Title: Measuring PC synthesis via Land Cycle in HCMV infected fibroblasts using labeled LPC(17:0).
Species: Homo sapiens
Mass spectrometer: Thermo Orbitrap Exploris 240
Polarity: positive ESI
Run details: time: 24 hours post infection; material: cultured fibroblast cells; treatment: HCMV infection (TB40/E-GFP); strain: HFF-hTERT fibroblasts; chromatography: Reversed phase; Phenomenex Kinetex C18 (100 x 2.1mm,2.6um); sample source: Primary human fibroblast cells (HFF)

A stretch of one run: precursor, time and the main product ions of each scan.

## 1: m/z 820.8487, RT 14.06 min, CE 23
data = [(244.689,100),(244.635,97),(132.370,92),(334.546,91)]

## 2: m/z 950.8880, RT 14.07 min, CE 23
data = [(651.606,100),(649.591,81),(367.337,26),(623.572,26),(201.164,20),(466.652,14),(164.870,14),(139.126,14),(239.961,13),(677.639,13),(430.185,13),(465.500,12),(277.847,12),(616.407,12),(201.906,12)]

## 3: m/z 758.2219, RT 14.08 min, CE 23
data = [(299.062,100),(429.088,55),(503.108,53),(355.070,39),(415.036,36),(359.029,31),(281.051,24),(239.095,13),(221.085,12),(167.056,11),(184.073,9),(149.045,8),(225.043,7),(341.018,7),(295.104,6),(758.220,5),(563.074,4),(700.596,3),(234.992,3),(201.128,3),(115.944,3),(216.949,3)]

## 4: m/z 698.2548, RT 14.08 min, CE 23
data = [(102.128,100),(295.103,62),(369.123,52),(509.457,44),(239.095,43),(481.425,36),(202.089,32),(537.488,30),(397.330,22),(422.105,18),(458.670,17),(312.816,17),(518.785,17),(671.195,17),(370.917,16),(261.786,16)]

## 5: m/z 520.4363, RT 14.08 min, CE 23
data = [(345.851,100),(129.991,96),(359.439,95),(107.893,92),(463.901,87),(102.051,82),(218.203,79),(192.106,76),(158.850,73)]

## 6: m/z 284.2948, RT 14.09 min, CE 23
data = [(284.295,100)]

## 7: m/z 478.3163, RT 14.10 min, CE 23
data = [(56.061,100),(407.878,93),(54.925,93),(52.998,92),(51.001,92),(405.342,92),(286.979,88),(126.060,85),(310.800,84)]

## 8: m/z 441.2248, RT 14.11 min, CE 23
data = [(441.224,100),(64.977,1),(189.815,1)]

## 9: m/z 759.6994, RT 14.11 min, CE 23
data = [(759.701,100),(299.062,29),(391.355,26),(300.063,17),(430.089,14),(504.108,13),(415.037,12),(359.028,12),(281.051,11),(355.070,10),(429.088,10),(503.106,10),(416.038,10),(356.070,9),(301.059,9),(505.105,9),(360.030,8),(431.088,7),(167.056,7),(221.085,7),(149.045,6),(282.052,6)]

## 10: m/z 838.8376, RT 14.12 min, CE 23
data = [(102.128,100),(653.549,33),(583.541,27),(645.023,26),(579.139,26),(310.677,26),(366.955,24),(196.190,24)]

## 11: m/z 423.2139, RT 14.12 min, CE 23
data = [(423.214,100),(89.060,2),(133.086,2),(177.112,1),(145.947,1),(91.103,1),(387.217,1),(64.946,1)]

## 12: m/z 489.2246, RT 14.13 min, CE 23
data = [(489.225,100),(377.187,2),(202.066,2),(418.995,2),(100.115,1),(326.043,1),(69.020,1),(433.249,1),(299.337,1),(110.966,1),(272.865,1),(400.986,1),(65.945,1)]

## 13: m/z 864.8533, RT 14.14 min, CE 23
data = [(102.128,100),(132.876,11),(222.089,11),(795.474,11),(685.900,10),(205.028,9),(357.224,9),(141.985,9),(231.113,9),(130.946,9),(312.331,9),(218.788,9),(107.967,8)]

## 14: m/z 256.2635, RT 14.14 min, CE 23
data = [(256.263,100)]

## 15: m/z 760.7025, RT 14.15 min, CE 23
data = [(760.703,100),(184.073,44),(299.062,27),(431.086,19),(281.051,18),(505.105,17),(300.062,16),(301.058,15),(391.355,15),(417.036,13),(430.089,13),(355.072,11),(429.089,11),(357.069,11),(392.359,9),(356.070,9),(359.029,9),(361.027,9),(283.048,8),(503.108,8),(415.036,8),(239.095,7)]

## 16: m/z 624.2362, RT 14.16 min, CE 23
data = [(570.092,100),(203.232,85),(348.075,82),(126.081,78),(75.949,74),(65.998,68),(173.856,67)]

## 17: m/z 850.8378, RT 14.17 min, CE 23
data = [(577.518,100),(551.502,38),(202.089,20),(270.867,13),(726.924,12),(286.234,12),(191.025,11),(721.782,10),(128.915,10),(148.860,10),(357.430,10)]

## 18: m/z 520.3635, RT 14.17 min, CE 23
data = [(367.434,100),(496.130,96),(411.066,95),(387.461,93),(371.209,87),(71.017,87),(56.949,85),(348.925,84)]

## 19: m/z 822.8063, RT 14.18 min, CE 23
data = [(549.487,100),(475.310,74),(651.621,73),(345.041,67),(93.996,63),(391.804,63),(125.124,56),(106.991,56)]

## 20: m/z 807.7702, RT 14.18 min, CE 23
data = [(562.938,100),(320.151,95),(598.065,93),(307.989,89),(389.851,88),(184.073,88),(124.023,82),(166.959,82),(237.274,78)]

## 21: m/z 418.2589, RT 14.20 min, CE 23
data = [(280.221,100),(55.083,95),(65.999,94),(104.847,90)]

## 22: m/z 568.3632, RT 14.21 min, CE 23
data = [(483.273,100),(514.149,42),(148.862,37),(191.143,34),(73.030,33)]

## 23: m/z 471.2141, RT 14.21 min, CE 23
data = [(471.214,100),(237.133,6),(405.324,5),(71.062,3),(124.029,3),(170.175,3),(98.923,3),(178.846,3)]

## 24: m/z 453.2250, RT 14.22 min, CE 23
data = [(453.224,100),(155.143,9),(81.070,8),(183.174,7),(99.080,4),(184.817,4),(82.023,4),(189.872,4),(104.016,4)]

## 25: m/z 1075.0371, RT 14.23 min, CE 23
data = [(361.930,100),(543.834,100),(156.936,98),(564.987,91),(245.157,90),(402.266,88),(170.205,87),(483.231,85),(489.541,84),(198.112,84),(481.531,81),(497.605,80),(221.175,80)]

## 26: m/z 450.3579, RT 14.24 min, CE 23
data = [(235.015,100),(65.083,94),(103.927,91)]

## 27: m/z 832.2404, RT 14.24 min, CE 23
data = [(355.070,100),(299.062,37),(239.095,22),(429.090,16),(281.052,14),(359.031,12),(221.084,11),(415.038,10),(503.106,10),(489.058,9),(700.742,8),(718.352,7),(313.771,7),(355.881,6),(412.774,6),(403.076,6),(148.949,6),(125.932,6)]

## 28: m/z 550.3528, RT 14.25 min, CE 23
data = [(536.692,100),(392.276,93),(76.078,89),(207.058,82),(204.886,78)]

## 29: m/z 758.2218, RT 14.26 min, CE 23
data = [(299.062,100),(429.089,51),(503.107,44),(355.070,41),(415.037,40),(359.028,39),(281.051,31),(239.095,21),(221.084,15),(184.074,10),(149.045,9),(341.018,8),(295.104,8),(225.044,8),(167.055,7),(758.223,7),(369.121,4),(223.063,4),(722.457,4),(176.855,3),(219.034,3),(166.140,3)]

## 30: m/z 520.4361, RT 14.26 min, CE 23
data = [(233.939,100),(131.824,97),(115.157,92),(248.170,89)]

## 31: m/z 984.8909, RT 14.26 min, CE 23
data = [(297.870,100),(205.194,92),(524.461,92),(728.099,90),(501.337,84),(467.205,83),(373.845,82),(250.265,81)]

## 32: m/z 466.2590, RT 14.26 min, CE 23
data = [(240.856,100),(460.870,90),(88.984,71),(103.974,71),(150.031,70),(409.980,69)]

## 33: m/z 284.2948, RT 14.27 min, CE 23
data = [(284.295,100)]

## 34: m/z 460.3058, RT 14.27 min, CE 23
data = [(336.220,100),(460.303,95),(109.979,91),(63.969,85),(137.961,80)]

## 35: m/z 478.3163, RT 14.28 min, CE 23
data = [(57.060,100),(218.109,97),(107.962,94),(329.864,94),(312.900,91),(283.991,82)]

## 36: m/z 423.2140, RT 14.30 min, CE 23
data = [(423.214,100),(89.060,2),(86.876,1),(65.056,1),(395.906,1)]

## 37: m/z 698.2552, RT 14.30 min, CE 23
data = [(102.128,100),(537.489,56),(369.123,41),(295.103,41),(509.457,40),(202.066,28),(397.333,23),(221.085,20),(239.096,19),(542.607,17),(337.899,16),(215.042,16),(351.906,15),(264.188,15),(273.298,14),(324.318,14),(194.179,14),(161.941,14)]

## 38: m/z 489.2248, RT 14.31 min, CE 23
data = [(489.225,100),(433.250,2),(298.074,1),(348.227,1),(400.987,1),(377.188,1),(347.718,1),(180.003,1)]

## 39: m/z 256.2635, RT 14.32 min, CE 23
data = [(256.263,100)]

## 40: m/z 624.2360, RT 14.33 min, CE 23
data = [(451.355,100),(422.229,100),(542.935,94),(437.502,85)]

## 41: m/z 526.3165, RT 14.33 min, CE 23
data = [(441.224,100),(327.201,58),(107.967,31),(245.852,25),(133.086,22),(366.766,21),(469.352,21),(459.423,21),(279.345,20),(390.393,20),(68.001,19),(313.138,19)]

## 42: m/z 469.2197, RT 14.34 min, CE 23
data = [(469.219,100),(390.411,4),(279.898,4),(161.798,3),(393.787,3),(114.116,3),(457.430,3),(164.850,3),(151.983,3),(147.927,3)]

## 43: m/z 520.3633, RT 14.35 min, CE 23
data = [(498.600,100),(425.736,86),(311.699,79),(80.930,78),(269.160,73)]

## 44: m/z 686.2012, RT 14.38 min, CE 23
data = [(431.087,100),(429.089,48),(355.069,44),(357.068,38),(430.090,36),(361.026,31),(356.071,24),(359.029,24),(686.203,22),(239.095,17),(221.084,15),(360.029,13),(341.018,13),(225.043,12),(202.089,10),(643.584,8),(230.270,7),(491.053,7),(329.655,6),(102.057,6),(158.067,6)]

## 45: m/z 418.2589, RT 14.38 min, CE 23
data = [(320.079,100),(418.258,97),(175.979,93),(279.250,86),(353.316,81),(168.005,78)]

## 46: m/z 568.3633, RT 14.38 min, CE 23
data = [(483.271,100),(212.944,79),(231.235,76),(463.314,73),(534.599,71),(100.991,71)]

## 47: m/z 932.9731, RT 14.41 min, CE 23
data = [(102.128,100),(226.904,6),(352.020,6),(525.154,5),(668.967,5),(633.578,5),(347.127,5)]

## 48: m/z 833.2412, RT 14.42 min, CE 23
data = [(355.071,100),(356.070,69),(239.237,40),(239.096,31),(267.269,31),(299.062,25),(240.242,21),(202.089,20),(309.056,17),(430.092,16),(95.086,15),(300.062,15),(201.982,14),(225.967,14),(784.592,13),(606.162,13),(236.806,13),(93.974,11)]

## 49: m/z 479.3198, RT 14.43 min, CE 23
data = [(202.089,100),(197.999,60),(404.799,54),(107.875,53),(354.949,47),(97.090,47),(464.844,47),(421.974,44),(101.060,43)]

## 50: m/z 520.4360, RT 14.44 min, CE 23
data = [(202.089,100),(138.863,60),(366.712,57),(310.279,57),(89.032,51),(154.194,51)]

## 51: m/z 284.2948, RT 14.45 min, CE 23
data = [(284.295,100)]

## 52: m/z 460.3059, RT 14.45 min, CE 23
data = [(306.279,100),(313.792,77),(219.266,77),(139.134,67)]

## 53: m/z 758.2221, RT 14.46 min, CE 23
data = [(299.062,100),(503.107,54),(429.088,50),(281.051,43),(355.071,40),(359.028,32),(415.037,30),(221.085,19),(239.096,16),(149.045,14),(184.074,13),(341.019,11),(167.056,10),(225.043,9),(758.224,9),(295.103,7),(369.123,5),(626.803,4),(356.672,4),(125.864,4),(527.414,4),(440.490,4)]

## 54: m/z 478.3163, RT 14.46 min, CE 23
data = [(385.295,100),(371.892,100),(196.885,96),(273.293,85),(113.900,84),(141.065,82),(130.051,81),(143.029,81),(303.919,79),(144.917,78)]

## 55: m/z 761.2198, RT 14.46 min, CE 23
data = [(184.073,100),(299.062,30),(300.063,22),(506.108,21),(430.090,18),(431.089,17),(202.089,16),(505.105,14),(416.038,13),(432.087,13),(185.077,13),(358.066,11),(301.059,11),(282.053,10),(79.982,10),(303.338,9),(281.052,9),(355.070,9),(165.173,9),(659.509,9),(221.085,9),(182.057,8)]

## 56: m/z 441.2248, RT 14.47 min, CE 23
data = [(441.225,100),(258.724,1)]

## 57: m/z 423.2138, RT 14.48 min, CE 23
data = [(423.214,100),(89.060,2),(78.099,1),(211.144,1),(167.170,1),(53.034,1),(197.190,1)]

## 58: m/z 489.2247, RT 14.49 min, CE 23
data = [(489.225,100),(433.251,2),(377.188,1),(400.986,1),(399.919,1),(220.932,1),(463.757,1)]

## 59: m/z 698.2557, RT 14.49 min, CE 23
data = [(102.128,100),(369.123,46),(295.104,45),(397.332,44),(239.094,41),(509.456,34),(221.085,30),(202.089,28),(537.488,24),(76.961,18),(453.394,18),(150.149,18),(225.043,17),(176.843,17),(148.032,16),(691.500,15),(76.964,15),(121.018,14),(74.010,12)]

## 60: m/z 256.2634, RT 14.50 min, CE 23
data = [(256.263,100)]
